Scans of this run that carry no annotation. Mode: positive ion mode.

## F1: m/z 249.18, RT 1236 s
231.0489 (10000) 221.0554 (3064) 203.1791 (2173) 189.2212 (1825) 232.1043 (1407) 207.0422 (1149) 205.1602 (892) 193.1801 (869) 234.1248 (684) 177.0600 (674) 213.0729 (668) 204.2035 (592) 181.1471 (555) 164.9333 (550) 200.2458 (469) 175.1045 (438) 191.1667 (434) 161.1023 (406)

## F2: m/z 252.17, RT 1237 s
182.0663 (10000) 196.0112 (9678) 195.0002 (7910) 182.9775 (4158) 234.0538 (2050) 180.9688 (1007) 206.0422 (940) 192.1092 (762) 201.0901 (487) 210.0491 (487) 162.9913 (484) 139.0079 (480) 205.0262 (359) 202.0662 (352) 235.2451 (326) 135.0901 (307) 233.1621 (301) 191.0169 (290)

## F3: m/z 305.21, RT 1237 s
287.0534 (10000) 259.1865 (2047) 245.1830 (1219) 277.0072 (890) 269.1559 (759) 260.9631 (576) 199.1309 (540) 187.1683 (514) 288.1732 (509) 247.2455 (476) 263.2629 (394) 195.1151 (357) 177.1421 (346) 249.1114 (340) 203.1659 (323) 278.0458 (318) 188.0554 (300) 171.0455 (292)

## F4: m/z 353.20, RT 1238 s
335.0943 (10000) 317.0674 (2180) 307.0490 (1270) 334.2606 (1064) 309.2073 (761) 308.0058 (749) 225.0644 (690) 296.3524 (608) 275.2180 (564) 267.1837 (500) 297.1164 (500) 295.1666 (483) 325.0237 (410) 299.1847 (358) 322.9832 (291) 100.9803 (284) 279.2287 (276) 253.2616 (249)

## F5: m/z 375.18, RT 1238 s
263.0440 (10000) 357.1324 (6309) 356.1414 (1375) 329.1274 (970) 339.2792 (862) 313.3087 (792) 247.2059 (542) 264.1745 (532) 114.9334 (495) 314.2232 (453) 331.2538 (417) 297.2092 (404) 328.3351 (404) 301.0851 (399) 315.1839 (392) 330.2467 (350) 358.1597 (323) 347.2422 (309)

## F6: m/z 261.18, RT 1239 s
185.1234 (10000) 198.1483 (9775) 243.0428 (8359) 197.1327 (4404) 114.8673 (3574) 126.0039 (3374) 215.0552 (3215) 218.9559 (3003) 98.0440 (2749) 161.1614 (2446) 233.1172 (2413) 181.1215 (2357) 244.1348 (2070) 179.0738 (1995) 261.1775 (1760) 153.9897 (1575) 111.9840 (1503) 201.1102 (1395)

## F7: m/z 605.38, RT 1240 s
545.3601 (10000) 587.2122 (3048) 546.4051 (2808) 487.2710 (2123) 547.2733 (863) 477.4419 (816) 561.1793 (642) 533.1840 (563) 568.7148 (514) 331.3042 (435) 467.2865 (393) 588.0755 (380) 560.1675 (376) 569.4928 (358) 517.1671 (351) 421.0415 (348) 551.2547 (331) 432.1765 (310)

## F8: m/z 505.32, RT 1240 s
487.0283 (10000) 253.1939 (2102) 469.3662 (1825) 473.1536 (1548) 422.9993 (1293) 487.9258 (1072) 423.9492 (1036) 459.5304 (946) 447.3805 (859) 442.4011 (762) 488.6587 (722) 458.9609 (717) 445.2385 (528) 467.3742 (517) 486.3857 (481) 461.3657 (443) 378.2285 (419) 359.2484 (413)

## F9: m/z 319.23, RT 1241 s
301.0728 (10000) 273.1394 (1638) 283.2145 (1498) 259.0959 (923) 245.1675 (742) 263.0850 (605) 301.8371 (548) 275.2214 (498) 217.1474 (411) 247.2244 (404) 291.2064 (395) 255.0450 (365) 177.1664 (343) 241.1531 (326) 262.2295 (302) 215.2159 (299) 292.0207 (299) 229.1398 (287)

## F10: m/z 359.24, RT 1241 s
341.1699 (10000) 323.1452 (1785) 313.0623 (1486) 314.2736 (1434) 342.1295 (1170) 297.2930 (694) 331.1818 (660) 317.0331 (634) 167.1949 (556) 327.0798 (553) 301.2012 (534) 315.2333 (530) 136.9820 (516) 312.1346 (512) 229.1113 (494) 295.2260 (494) 273.1133 (493) 249.2471 (487)

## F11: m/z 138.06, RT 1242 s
95.8607 (10000) 119.8951 (4497) 96.8696 (2629) 110.0209 (1523) 110.9947 (1003) 109.0611 (624) 82.0651 (593) 82.9772 (432) 120.9902 (378) 68.9884 (331) 93.9600 (297) 123.0191 (238) 93.1136 (184)

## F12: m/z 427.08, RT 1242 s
409.0440 (10000) 381.1305 (3040) 371.0246 (2983) 408.2266 (2859) 391.1891 (1827) 268.9605 (1624) 382.1717 (1318) 383.3065 (1212) 399.2529 (1076) 363.1144 (854) 370.3237 (853) 330.7222 (722) 285.3492 (649) 243.2091 (642) 390.1973 (621) 271.2874 (621) 411.9633 (615) 384.2149 (531)

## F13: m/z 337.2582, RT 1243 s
319.1365 (10000) 301.2423 (1759) 291.1925 (1364) 295.0097 (840) 273.1616 (699) 277.1416 (647) 279.2456 (619) 320.1863 (602) 175.0768 (577) 280.9988 (494) 309.2041 (413) 293.1644 (409) 263.0283 (378) 269.1215 (370) 195.2523 (365) 249.1431 (359) 305.0127 (357) 223.9288 (343)

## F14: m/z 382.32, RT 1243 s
364.2348 (10000) 337.1754 (2559) 174.8741 (2480) 365.3370 (1831) 346.2639 (1725) 338.3183 (1212) 319.2398 (1121) 346.9663 (1071) 336.2852 (880) 322.1182 (851) 306.3430 (784) 255.0768 (729) 353.2388 (625) 321.2183 (514) 301.2016 (475) 218.1485 (451) 254.0608 (444) 343.2104 (401)

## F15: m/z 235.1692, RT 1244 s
217.0670 (10000) 167.0817 (8521) 165.0551 (8232) 179.0367 (6353) 207.1763 (4680) 175.0518 (2588) 189.0828 (2498) 163.1592 (1787) 192.9895 (1566) 149.0158 (1483) 220.2031 (1148) 218.0212 (869) 109.1061 (751) 151.0117 (699) 201.2495 (618) 139.0648 (589) 191.1384 (556) 177.0518 (552)

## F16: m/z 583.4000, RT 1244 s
565.1375 (10000) 547.2173 (2277) 566.2774 (1880) 537.0615 (1516) 538.9689 (1470) 523.2799 (1351) 439.6961 (1227) 519.4121 (1216) 521.2352 (1193) 437.3977 (1044) 540.3738 (997) 383.1322 (987) 530.0098 (692) 551.1985 (683) 429.3324 (675) 515.4222 (660) 420.1382 (659) 367.1494 (609)

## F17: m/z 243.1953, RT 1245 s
225.1175 (10000) 207.0430 (3943) 189.1335 (640) 215.2076 (636) 201.1600 (448) 199.1108 (357) 168.8311 (345) 187.1651 (309) 182.7915 (287) 196.9790 (285) 226.0606 (229) 198.1553 (195) 184.1178 (181) 145.1146 (176) 173.0354 (173) 157.1923 (149) 211.1630 (142) 143.0170 (138)

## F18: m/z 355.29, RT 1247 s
337.1211 (10000) 174.9366 (5352) 103.0252 (4011) 337.9693 (2515) 175.8924 (2484) 319.1176 (1342) 310.2633 (1027) 103.9733 (1016) 327.0974 (880) 309.1214 (797) 295.0138 (773) 311.2277 (713) 211.1864 (576) 285.1046 (382) 297.0264 (348) 328.2355 (330) 279.2234 (329) 225.2240 (312)

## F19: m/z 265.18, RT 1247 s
209.0652 (10000) 190.9861 (6968) 247.1542 (6606) 134.9276 (4700) 219.1123 (2307) 229.0999 (1312) 248.1056 (857) 237.1848 (712) 223.1628 (635) 163.0479 (633) 122.9620 (472) 220.1626 (457) 107.0094 (453) 250.2209 (417) 206.2404 (385) 221.2003 (370) 149.0849 (363) 201.1654 (318)

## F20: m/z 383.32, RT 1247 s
365.1010 (10000) 347.0815 (2184) 329.2804 (1647) 293.2115 (1406) 275.2748 (1163) 337.3094 (910) 323.1354 (634) 339.1271 (592) 347.9559 (560) 351.1643 (469) 174.9007 (429) 259.2277 (401) 366.2022 (356) 327.1594 (353) 231.2372 (307) 219.0360 (300) 325.2064 (295) 200.8191 (292)

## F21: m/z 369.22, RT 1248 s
351.2369 (10000) 333.0921 (6133) 322.9979 (2206) 350.2127 (2020) 305.2084 (1072) 325.1925 (1072) 352.2455 (1007) 326.9946 (907) 309.1164 (755) 315.2123 (748) 313.1513 (719) 324.0172 (671) 311.0928 (642) 307.2067 (596) 326.3579 (548) 269.1223 (517) 318.9229 (510) 227.1649 (507)

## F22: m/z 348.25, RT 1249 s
330.1671 (10000) 331.1064 (1075) 174.1889 (620) 214.1201 (617) 329.1259 (600) 128.8527 (466) 147.1572 (273) 110.8887 (261) 303.0356 (243) 288.1684 (233) 311.9727 (222) 305.2234 (209) 130.0827 (206) 302.2688 (172) 310.0806 (171) 276.2558 (169) 327.0686 (159) 274.8134 (149)

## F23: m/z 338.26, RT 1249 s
320.0558 (10000) 321.1531 (2397) 294.0760 (1960) 296.9932 (1772) 310.1921 (1205) 293.1812 (1188) 308.2469 (1149) 296.1807 (975) 301.9625 (815) 314.9107 (766) 265.0506 (756) 276.1675 (670) 246.1549 (629) 280.1904 (612) 282.1346 (609) 251.9925 (468) 233.9986 (455) 279.2160 (442)

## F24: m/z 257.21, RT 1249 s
239.0679 (10000) 221.0953 (2917) 205.2440 (1335) 229.1996 (1316) 239.9957 (1099) 151.1299 (1026) 215.1920 (854) 137.1172 (745) 207.1340 (666) 197.1337 (615) 222.2179 (614) 183.1226 (603) 108.9354 (597) 145.1687 (513) 211.1245 (489) 238.1025 (481) 149.0559 (474) 200.9665 (468)

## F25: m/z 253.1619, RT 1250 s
203.1746 (10000) 100.9985 (2791) 235.0584 (2637) 147.0523 (2329) 204.1254 (1996) 163.0611 (1534) 149.1400 (1517) 133.0375 (1320) 161.0182 (1302) 191.1383 (1146) 197.0325 (1016) 121.0117 (869) 135.0139 (724) 177.0408 (648) 181.0870 (628) 106.9577 (621) 118.9345 (500) 201.1496 (482)

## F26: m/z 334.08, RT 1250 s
316.0933 (10000) 315.0573 (5819) 306.0938 (3623) 288.1277 (2458) 271.9646 (1992) 287.2295 (1730) 290.2024 (1591) 305.0694 (1382) 298.0268 (1331) 317.0515 (1247) 271.1133 (1173)

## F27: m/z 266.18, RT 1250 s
210.0569 (10000) 248.1374 (6030) 192.0150 (4636) 135.9595 (2615) 134.9522 (2605) 191.0399 (2404) 209.1266 (2327) 220.0927 (2261) 238.2346 (920) 224.2168 (850) 164.0714 (845) 222.1328 (781) 234.1054 (764) 223.1213 (579) 249.0008 (565) 230.0523 (558) 207.0591 (514) 149.0148 (472)

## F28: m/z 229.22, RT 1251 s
211.0941 (10000) 187.0132 (1406) 193.0788 (1349) 183.1704 (1162) 173.1652 (1041) 169.9550 (883) 212.1819 (828) 201.1902 (802) 185.1904 (584) 169.1688 (518) 126.0015 (383) 108.8688 (285) 175.1880 (236) 186.2023 (221) 197.2381 (214) 176.1946 (198) 214.0999 (182) 188.0162 (177)

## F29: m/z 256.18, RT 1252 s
206.1599 (10000) 205.1750 (5171) 238.1030 (3799) 152.1356 (3208) 150.9990 (2747) 239.0313 (2245) 134.9653 (1910) 116.9574 (1880) 148.9742 (1423) 150.1337 (1309) 136.0419 (1282) 109.1189 (1256) 137.0473 (1121) 199.0722 (1038) 95.1072 (1028) 95.9346 (915) 182.1975 (849) 184.9730 (845)

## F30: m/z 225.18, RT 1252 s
207.0383 (10000) 189.1657 (2583) 179.0214 (1913) 197.1830 (1052) 165.0272 (537) 184.1128 (393) 207.9168 (391) 166.0325 (379) 100.0610 (370) 169.1952 (370) 112.9772 (334) 183.2259 (322) 149.1253 (276) 151.0309 (231) 167.9064 (215) 123.1466 (186) 125.1504 (164) 195.0990 (160)

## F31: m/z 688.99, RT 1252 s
670.1141 (10000) 670.9739 (7529) 534.5797 (6606) 653.0314 (6152) 536.9507 (5640) 645.3931 (5356) 652.3323 (5308) 644.2463 (4839) 634.0745 (4324) 562.7507 (3318) 630.2816 (3311) 584.1644 (3137) 608.4058 (2859) 656.5915 (2717) 363.2952 (2693) 589.4049 (2554) 611.3339 (2363) 334.3813 (2122)

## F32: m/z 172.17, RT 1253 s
130.0759 (10000) 115.9711 (5047) 154.0531 (1112) 155.1991 (491) 88.9151 (455) 157.2073 (407) 90.0432 (384) 111.9168 (360) 60.0239 (303) 131.0155 (238) 126.1123 (200) 102.1343 (178) 87.8800 (176)

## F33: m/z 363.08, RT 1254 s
345.0941 (10000) 235.0959 (3188) 344.3005 (2761) 236.1003 (2084) 317.1933 (2061) 327.2341 (1758) 218.0180 (1508) 303.2327 (994) 307.0144 (949) 217.1260 (826) 316.1405 (789) 301.1113 (670) 331.2169 (627) 335.2202 (584) 304.9687 (554) 252.7836 (516) 175.0441 (514) 154.9889 (500)

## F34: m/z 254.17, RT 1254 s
204.1086 (10000) 236.1462 (4380) 148.0124 (3064) 203.1755 (2969) 178.0661 (2117) 101.9361 (1865) 100.9250 (1747) 150.1397 (1591) 162.1266 (1533) 149.1597 (1412) 121.1446 (1287) 192.0294 (1051) 177.1956 (1050) 196.9839 (804) 164.0323 (757) 179.9426 (741) 212.2021 (731) 147.0558 (683)

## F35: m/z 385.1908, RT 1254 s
367.0299 (10000) 349.0666 (4929) 277.2930 (1283) 331.0498 (982) 313.1528 (629) 357.2416 (388) 339.0606 (375) 295.1162 (305) 340.9613 (300) 321.2332 (298) 366.2104 (288) 278.9363 (268) 325.2252 (238) 353.2127 (238) 327.1074 (234) 340.2354 (229) 251.2284 (209) 323.2539 (196)

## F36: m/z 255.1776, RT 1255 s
205.1749 (10000) 151.0499 (6230) 149.0644 (1990) 94.9995 (1860) 134.9983 (1741) 165.0731 (1703) 109.0075 (1597) 237.0683 (1293) 116.9515 (1227) 185.0688 (1138) 121.0115 (931) 167.0139 (882) 163.0931 (792) 123.0119 (717) 199.0254 (685) 106.9957 (656) 113.0352 (623) 137.0595 (620)

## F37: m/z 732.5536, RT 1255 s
714.2201 (10000) 715.2313 (4824) 696.0923 (4553) 678.1081 (2671) 670.3147 (2449) 571.1629 (1355) 523.3349 (1326) 603.2483 (1158) 622.0730 (1118) 367.1995 (1107) 401.2256 (1047) 699.9655 (1047) 688.1810 (1033) 684.3374 (1025) 496.7342 (1012) 688.9177 (740) 309.3671 (659) 588.2497 (594)

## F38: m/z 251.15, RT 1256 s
233.1416 (10000) 205.1041 (9287) 191.0119 (7876) 195.0884 (4138) 200.1661 (3596) 178.9557 (1683) 162.9320 (1552) 201.1398 (1440) 177.0428 (1406) 215.1109 (1266) 209.0566 (1027) 181.1430 (914) 181.9640 (868) 175.0050 (759) 234.2786 (696) 189.0361 (616) 223.1811 (518) 219.1650 (510)

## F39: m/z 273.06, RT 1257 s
255.1168 (10000) 154.9211 (4568) 145.1436 (3772) 227.0370 (3308) 130.9536 (2910) 231.1038 (1920) 217.1287 (1664) 181.0671 (1467) 214.2124 (1328) 219.0407 (1274) 199.1320 (1237) 237.0646 (1109) 235.1023 (1060) 245.0102 (969) 254.2109 (894) 171.9201 (890) 229.1750 (870) 244.1410 (857)

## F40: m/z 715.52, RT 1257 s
697.4149 (10000) 671.3675 (5366) 696.5315 (5088) 519.3210 (4504) 679.2445 (3774) 705.8467 (3486) 335.1526 (3088) 707.8415 (3049) 358.2557 (3025) 500.4593 (2681) 628.0971 (2600) 656.7300 (2522) 682.9876 (2314) 653.2530 (2229) 610.7994 (2031) 549.2348 (2019) 697.9668 (1901) 258.1322 (1858)

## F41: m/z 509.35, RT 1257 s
255.1844 (10000) 491.2235 (5962) 205.2413 (1144) 465.2916 (1102) 492.3340 (1101) 473.1227 (946) 451.1618 (786) 490.6947 (634) 463.0111 (629) 466.1447 (619) 381.2944 (572) 479.4682 (547) 429.0702 (530) 446.2856 (445) 445.4843 (439) 265.2363 (403) 449.1640 (386) 319.1630 (361)

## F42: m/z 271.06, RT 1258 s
253.1097 (10000) 152.9272 (4602) 130.9200 (3213) 235.0652 (3159) 145.0525 (2712) 217.0256 (2439) 243.0792 (1949) 157.1520 (1879) 252.1469 (1420) 201.1641 (1036) 227.1906 (1017) 225.1382 (984) 229.0287 (980) 198.9317 (876) 187.2241 (856) 193.0204 (819) 211.0656 (794) 177.0061 (771)

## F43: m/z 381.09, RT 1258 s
363.0282 (10000) 308.9190 (1874) 279.0754 (1510) 344.9696 (1259) 235.1293 (1074) 334.9748 (950) 306.8420 (712) 362.1629 (613) 253.1109 (499) 317.2720 (437) 179.0411 (370) 353.3008 (366) 217.1821 (326) 254.0830 (322) 337.1498 (302) 322.2675 (248) 324.9725 (231) 321.2005 (226)

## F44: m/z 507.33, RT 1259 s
489.0001 (10000) 255.1206 (5962) 471.1223 (2561) 489.7220 (2008) 462.1908 (1515) 253.1496 (1356) 427.3768 (1011) 445.2321 (826) 490.5554 (757) 475.0771 (743) 449.0970 (687) 361.1798 (573) 447.2919 (550) 393.2483 (494) 480.3813 (441) 464.3044 (432) 413.0823 (422) 379.0573 (419)

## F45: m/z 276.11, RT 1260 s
258.0794 (10000) 230.1548 (3752) 230.9507 (3740) 257.2101 (2949) 234.1601 (2900) 248.1718 (1658) 232.2653 (1635) 259.2483 (1379) 217.2066 (1313) 149.0528 (1306) 169.1606 (1174) 218.0433 (1171) 218.9251 (1043) 186.1288 (873) 216.1849 (854) 190.9478 (842) 220.2137 (832) 235.0515 (801)

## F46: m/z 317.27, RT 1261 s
299.1712 (10000) 281.1437 (2179) 271.2381 (1045) 275.0677 (820) 300.0900 (727) 257.1211 (679) 289.0589 (678) 253.2875 (637) 261.1113 (611) 273.2339 (526) 189.1579 (508) 243.1785 (405) 197.0246 (348) 215.1828 (294) 254.9825 (287) 272.2426 (279) 285.3207 (277) 229.2796 (275)

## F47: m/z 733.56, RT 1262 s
715.1915 (10000) 716.0516 (5254) 661.2598 (4316) 369.1602 (2920) 585.2020 (2490) 526.9836 (2435) 679.2913 (2389) 495.5391 (2317) 669.1460 (2112) 650.8195 (2079) 502.3783 (1927) 609.1396 (1844) 710.6069 (1842) 425.4129 (1841) 690.2234 (1792) 671.5511 (1678) 725.2676 (1648) 491.2318 (1631)

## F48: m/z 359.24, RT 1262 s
341.0763 (10000) 313.2080 (1989) 331.1190 (1840) 342.1535 (1691) 323.1089 (1122) 285.2399 (1004) 299.1918 (948) 300.2032 (624) 315.0633 (557) 243.1741 (532) 240.9968 (511) 225.1750 (479) 322.0875 (468) 295.3532 (451) 314.0348 (446) 327.0052 (442) 316.2741 (376) 211.0062 (370)

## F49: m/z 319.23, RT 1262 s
301.1561 (10000) 283.1076 (2124) 273.2444 (1123) 259.2148 (840) 302.1207 (601) 275.1296 (570) 261.0150 (554) 231.2052 (467) 164.9965 (429) 198.9542 (416) 277.1637 (327) 201.1872 (313) 233.2093 (308) 255.0904 (307) 149.0306 (297) 193.0029 (289) 291.2401 (288) 245.0956 (285)

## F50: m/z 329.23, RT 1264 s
311.0903 (10000) 182.9212 (3213) 283.2285 (2181) 129.0751 (2170) 293.1337 (1324) 269.2151 (1290) 285.2820 (1138) 287.1971 (1042) 265.2506 (982) 109.0421 (961) 275.1927 (775) 257.1292 (764) 301.0683 (735) 241.2503 (729) 215.2630 (643) 266.9990 (562) 201.1781 (561) 251.1078 (518)

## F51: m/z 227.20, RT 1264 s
209.1568 (10000) 191.1083 (8779) 199.0448 (1387) 123.0417 (1141) 165.1320 (1038) 185.0905 (1009) 127.0605 (804) 181.0654 (803) 151.1201 (688) 135.1394 (682) 121.0297 (556) 149.1607 (517) 141.0850 (481) 185.9768 (468) 124.9829 (421) 85.0218 (400) 109.1271 (379) 183.1519 (322)

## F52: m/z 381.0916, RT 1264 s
364.0243 (10000) 363.1583 (4819) 236.1814 (3367) 319.1918 (1547) 365.1360 (1415) 346.1934 (1414) 335.2041 (1177) 337.1558 (1118) 280.1727 (905) 180.0618 (815) 338.2192 (794) 336.3907 (751) 302.8631 (529) 350.2567 (496) 218.2528 (496) 249.3149 (484) 309.9148 (460) 240.2481 (453)

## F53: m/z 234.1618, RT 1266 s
163.1608 (10000) 198.0984 (8794) 181.0443 (5942) 106.9907 (839) 80.9517 (818) 110.9494 (750) 216.0465 (712) 96.9605 (623) 121.0932 (594) 113.9686 (551) 128.0013 (541) 94.9716 (472) 122.9848 (435) 135.0318 (399) 108.9631 (385) 142.0370 (330) 82.9571 (324) 100.0277 (301)

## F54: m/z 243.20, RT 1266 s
225.0413 (10000) 207.0882 (3276) 189.2090 (847) 222.0208 (681) 197.1028 (575) 201.1018 (573) 215.0165 (493) 226.0381 (484) 173.0715 (395) 199.0685 (323) 183.0203 (273) 211.0245 (266) 199.9016 (229) 197.9325 (184) 136.9912 (181) 224.2274 (167) 143.1040 (160) 186.0686 (145)

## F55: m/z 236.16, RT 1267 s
163.0464 (10000) 198.1550 (9946) 181.0927 (6978) 218.0641 (1302) 107.0453 (1240) 114.0756 (830) 121.1108 (750) 80.9888 (621) 111.0690 (566) 97.1105 (526) 82.9636 (437) 125.0619 (431) 99.9451 (429) 123.1065 (424) 128.0900 (402) 179.9692 (393) 183.1606 (364) 135.0297 (356)

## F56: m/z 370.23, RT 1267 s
352.1396 (10000) 351.3569 (7279) 352.9982 (5576) 325.1482 (5195) 324.1594 (3559) 326.0043 (1990) 334.2583 (1857) 311.1778 (1812) 338.0773 (1230) 309.0244 (1161) 217.1993 (1105) 327.1502 (1001) 312.8868 (924) 297.3165 (906) 260.2722 (894) 316.3594 (880) 201.2096 (862) 306.9394 (839)

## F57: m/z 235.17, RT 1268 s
164.1102 (10000) 199.1649 (8564) 182.1243 (6562) 217.0785 (1821) 179.0910 (1263) 165.0562 (574) 192.9886 (559) 108.0609 (548) 189.0016 (523) 122.0252 (512) 98.0037 (506) 207.2143 (397) 218.0038 (375) 113.9666 (340) 129.1448 (334) 124.0751 (323) 111.9370 (308) 163.1044 (304)

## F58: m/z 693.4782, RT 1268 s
676.3317 (10000) 351.3559 (5752) 650.1965 (4680) 674.9036 (4497) 633.3558 (4197) 675.5878 (3994) 639.6556 (3774) 525.2216 (3611) 651.0745 (3406) 647.2060 (3379) 577.4562 (3162) 648.9965 (2854) 566.1698 (2844) 329.3532 (2656) 657.2027 (2344) 620.6000 (2328) 536.2628 (2262) 333.1831 (2257)

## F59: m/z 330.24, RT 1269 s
312.1112 (10000) 128.9359 (4551) 184.1181 (1946) 294.1862 (1696) 183.0586 (1544) 130.1472 (1289) 285.1053 (1229) 313.1554 (1207) 270.1354 (1130) 202.1788 (1013) 284.2176 (991) 203.1928 (873) 287.2351 (836) 109.0186 (693) 288.1367 (641) 215.1376 (591) 110.1462 (545) 286.3532 (510)

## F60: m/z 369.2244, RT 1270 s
351.0785 (10000) 333.2242 (2500) 350.2847 (1941) 323.0138 (1825) 352.1139 (1366) 324.3548 (1056) 305.0253 (1027) 325.1430 (923) 312.9888 (784) 295.1249 (655) 341.3202 (591) 318.9800 (582) 307.2296 (546) 253.0870 (482) 255.1536 (477) 279.3393 (454) 331.0513 (435) 311.1721 (417)

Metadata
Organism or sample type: Ircinia campana
Acquired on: 7T LTQ FT Ultra, Thermo Fisher Scientific
Treatment: exhalent seawater
Method: reverse phase LC, positive ESI, FT-ICR
Setting: near-shore hard bottom reef
Material: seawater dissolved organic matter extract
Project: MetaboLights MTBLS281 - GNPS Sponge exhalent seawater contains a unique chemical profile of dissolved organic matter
